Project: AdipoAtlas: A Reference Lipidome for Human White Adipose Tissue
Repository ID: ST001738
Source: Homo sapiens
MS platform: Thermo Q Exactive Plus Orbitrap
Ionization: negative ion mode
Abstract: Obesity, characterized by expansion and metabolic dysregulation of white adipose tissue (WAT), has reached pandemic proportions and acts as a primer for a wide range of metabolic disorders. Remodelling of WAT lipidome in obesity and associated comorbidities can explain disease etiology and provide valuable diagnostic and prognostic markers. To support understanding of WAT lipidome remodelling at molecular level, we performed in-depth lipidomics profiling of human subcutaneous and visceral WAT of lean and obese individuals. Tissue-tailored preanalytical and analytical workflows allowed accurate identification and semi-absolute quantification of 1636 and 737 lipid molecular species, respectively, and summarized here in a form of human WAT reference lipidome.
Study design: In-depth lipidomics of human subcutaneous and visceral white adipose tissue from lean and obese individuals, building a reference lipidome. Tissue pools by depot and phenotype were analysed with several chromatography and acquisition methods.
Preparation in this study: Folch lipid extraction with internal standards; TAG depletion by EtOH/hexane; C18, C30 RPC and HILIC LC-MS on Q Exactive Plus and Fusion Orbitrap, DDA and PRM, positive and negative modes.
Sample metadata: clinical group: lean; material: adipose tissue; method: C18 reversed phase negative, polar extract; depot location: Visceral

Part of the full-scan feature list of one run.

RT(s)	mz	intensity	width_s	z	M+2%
971	648.482	5.3e4	11	-	-
971	100.849	5.1e4	9	-	-
971	757.522	4.4e4	10	-	-
972	760.558	3.6e5	13	1	18
972	547.322	1.7e5	16	1	-
972	860.609	1.5e5	10	1	21
972	806.534	1.0e5	12	1	-
972	752.524	9.9e4	10	1	14
972	419.353	9.4e4	10	-	-
972	751.562	7.8e4	8	1	-
972	707.487	7.5e4	13	1	-
972	887.671	5.9e4	9	-	-
972	102.949	4.8e4	12	-	-
972	147.066	4.6e4	20	-	-
972	693.471	4.4e4	8	1	-
972	665.536	4.4e4	8	1	-
972	298.980	4.2e4	16	-	-
972	383.353	4.1e4	10	-	-
974	475.360	4.7e4	9	1	-
974	809.553	6.8e4	13	-	-
974	786.528	4.9e4	9	-	-
974	748.604	4.0e4	16	-	-
975	110.934	1.4e5	417	-	-
975	128.035	9.0e4	7	-	-
975	751.511	1.5e5	10	-	-
976	564.499	4.5e4	10	-	-
977	816.556	7.1e5	17	-	-
977	687.541	3.7e5	15	-	-
977	750.508	3.6e5	9	-	-
977	799.549	8.3e4	10	-	-
977	714.508	6.0e4	8	1	-
977	778.540	5.9e4	8	-	-
977	818.534	5.8e4	6	1	-
977	186.894	4.6e4	16	-	-
977	790.539	7.2e5	8	1	15
977	1450.132	2.4e5	12	1	41
977	788.553	2.0e5	11	1	-
977	249.978	1.4e5	29	-	-
977	808.550	1.2e5	16	-	-
977	747.530	5.8e4	10	1	-
977	751.578	4.8e4	12	-	-
978	158.975	6.7e5	2	-	-
979	134.865	1.0e6	13	-	-
979	519.366	6.3e4	11	1	-
979	781.631	5.9e4	15	-	-
979	817.559	1.7e5	18	1	-
979	659.513	8.2e4	9	1	-
979	831.527	4.4e4	19	-	-
980	782.638	1.2e6	15	1	11
980	883.540	2.7e5	10	-	-
980	877.523	1.1e5	16	1	-
980	805.524	6.4e4	9	-	-
980	165.979	1.2e5	12	-	-
980	861.547	5.4e4	17	-	-
980	945.511	5.1e4	9	1	21
981	316.948	1.1e5	9	-	-
981	134.865	9.1e5	7	-	-
981	884.544	1.4e5	10	-	-
982	850.625	1.5e5	11	1	13
982	818.516	9.6e4	11	-	-
982	951.528	8.1e4	9	1	19
982	378.918	5.4e4	9	-	-
985	819.520	4.4e4	9	1	-
987	750.529	1.1e6	12	1	10
987	178.978	2.8e5	4	-	-
987	912.519	8.9e4	12	1	16
987	100.933	8.8e4	17	-	-
987	762.508	7.1e4	12	1	-
987	160.976	5.7e4	3	-	-
988	784.550	5.3e4	16	1	-
988	844.532	3.8e5	13	1	14
988	720.497	1.6e5	10	-	-
988	746.513	8.5e4	12	-	-
988	810.566	5.9e4	15	-	-
989	774.585	2.0e5	15	1	17
990	132.868	1.2e6	7	-	-
990	160.976	4.4e4	4	-	-
990	773.581	4.7e5	14	-	-
990	556.494	8.5e4	11	-	-
991	112.986	1.2e6	3	-	-
992	226.966	5.3e4	13	-	-
993	102.902	7.6e4	18	-	-
993	830.572	5.4e4	10	-	-
994	894.548	8.5e5	12	1	-
994	744.563	4.7e5	10	1	10
994	885.550	3.6e5	10	1	-
994	184.007	1.7e5	10	-	-
994	135.010	4.5e4	26	-	-
994	139.897	4.3e4	28	-	-
994	922.569	4.1e4	12	-	-
994	160.976	4.4e4	7	-	-
995	816.532	9.0e4	13	-	-
995	826.519	5.7e4	12	-	-
995	887.556	5.6e4	9	1	-
996	962.535	1.7e5	13	1	-
997	854.582	5.0e5	12	1	3
997	920.563	2.4e5	11	1	-
997	1030.522	4.5e4	11	1	-
998	740.524	1.0e5	10	1	34
998	766.539	9.7e4	9	1	-
